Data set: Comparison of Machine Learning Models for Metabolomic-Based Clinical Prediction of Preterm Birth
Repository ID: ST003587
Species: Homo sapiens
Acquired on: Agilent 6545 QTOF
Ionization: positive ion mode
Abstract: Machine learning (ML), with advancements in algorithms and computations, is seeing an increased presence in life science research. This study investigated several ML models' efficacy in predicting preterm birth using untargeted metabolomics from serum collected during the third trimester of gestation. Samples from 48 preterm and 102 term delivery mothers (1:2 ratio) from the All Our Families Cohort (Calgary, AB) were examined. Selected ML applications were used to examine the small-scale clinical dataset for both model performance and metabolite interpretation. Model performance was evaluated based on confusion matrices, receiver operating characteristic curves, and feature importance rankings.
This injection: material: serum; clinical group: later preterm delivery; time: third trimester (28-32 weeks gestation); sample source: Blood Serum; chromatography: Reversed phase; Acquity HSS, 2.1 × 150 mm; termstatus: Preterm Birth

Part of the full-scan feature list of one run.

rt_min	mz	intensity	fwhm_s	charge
10.45	508.339	1.1e3	11	-
10.45	290.639	8.8e2	6	2
10.46	289.641	2.1e3	5	-
10.46	140.068	1.7e3	6	-
10.47	290.142	6.7e2	7	-
10.48	480.343	1.5e3	6	-
10.49	504.350	3.1e3	3	1
10.49	459.294	3.0e3	3	1
10.49	476.320	2.6e3	3	1
10.49	482.359	1.8e3	6	1
10.49	315.134	7.5e2	4	-
10.49	497.242	7.4e2	3	-
10.49	503.257	7.0e2	4	-
10.50	294.205	1.9e3	3	1
10.50	221.117	1.9e3	4	-
10.50	249.124	1.7e3	4	2
10.52	346.133	7.8e2	3	-
10.53	494.840	1.9e3	13	-
10.54	547.380	2.5e3	8	-
10.54	614.893	1.8e3	12	-
10.54	380.245	1.0e3	9	-
10.55	486.327	9.5e2	12	-
10.56	614.391	2.9e3	13	1
10.56	321.239	9.3e2	11	-
10.56	611.913	9.1e2	13	2
10.56	495.342	1.1e3	11	2
10.59	91.008	1.0e3	105	-
10.60	289.213	8.0e2	13	-
10.60	472.827	1.7e3	13	-
10.61	592.378	3.8e3	14	1
10.62	331.187	8.2e2	4	-
10.63	473.329	1.0e3	11	-
10.63	317.208	9.3e2	5	-
10.63	449.286	6.3e2	3	-
10.63	399.198	3.3e3	4	1
10.63	592.880	2.3e3	13	-
10.63	405.260	6.2e2	4	-
10.64	361.233	6.5e2	6	-
10.64	124.964	7.9e2	97	-
10.65	236.164	2.7e3	4	1
10.65	399.249	1.6e3	4	-
10.65	589.900	1.1e3	12	-
10.65	296.153	4.1e3	3	2
10.65	299.161	1.6e3	5	1
10.65	142.976	1.3e3	22	-
10.65	927.620	9.5e2	8	-
10.65	57.069	7.8e2	4	-
10.66	199.093	4.9e3	5	2
10.66	69.994	2.8e3	105	-
10.66	161.096	2.4e3	4	1
10.66	464.313	2.1e3	6	-
10.66	101.949	1.7e3	17	-
10.66	300.090	1.1e3	5	-
10.66	434.238	9.4e2	3	2
10.66	575.333	7.4e2	3	-
10.67	316.665	1.5e3	3	2
10.67	590.402	7.8e2	13	-
10.67	259.064	1.2e3	4	-
10.69	283.224	1.5e3	4	-
10.69	342.149	7.0e2	3	-
10.70	70.991	1.4e3	82	-
10.70	339.191	6.2e2	8	-
10.70	567.887	1.5e3	13	2
10.71	693.474	4.7e3	10	1
10.71	570.867	2.7e3	14	2
10.73	503.353	7.9e2	8	-
10.73	570.365	4.5e3	12	-
10.74	454.295	8.6e2	11	-
10.75	450.814	1.4e3	13	-
10.75	371.275	8.4e2	12	-
10.75	327.249	8.3e2	12	-
10.75	883.594	1.2e3	11	-
10.75	442.300	7.0e2	12	-
10.76	687.438	8.2e2	13	-
10.77	451.315	7.4e2	12	-
10.79	335.124	1.9e3	4	1
10.80	548.853	2.9e3	13	-
10.80	567.348	9.3e2	5	-
10.81	367.187	1.3e3	4	1
10.81	665.425	1.2e3	13	2
10.83	545.874	1.4e3	12	-
10.83	508.374	7.1e2	8	-
10.85	91.504	3.3e3	138	-
10.85	409.198	2.7e3	3	1
10.85	438.287	1.5e3	9	2
10.85	549.355	1.0e3	13	-
10.86	643.412	1.5e3	14	-
10.86	537.361	6.7e2	13	-
10.87	546.376	8.5e2	15	-
10.88	649.448	2.4e3	10	1
10.89	431.279	4.0e3	12	2
10.89	428.801	9.1e2	12	-
10.90	314.305	1.9e3	3	1
10.90	839.568	1.7e3	10	1
10.90	269.246	1.3e3	4	-
10.90	643.914	1.1e3	13	-
10.90	140.068	9.0e2	4	-
10.90	157.083	8.6e2	110	-
10.90	518.367	7.1e2	3	-
10.91	239.131	7.1e2	4	-
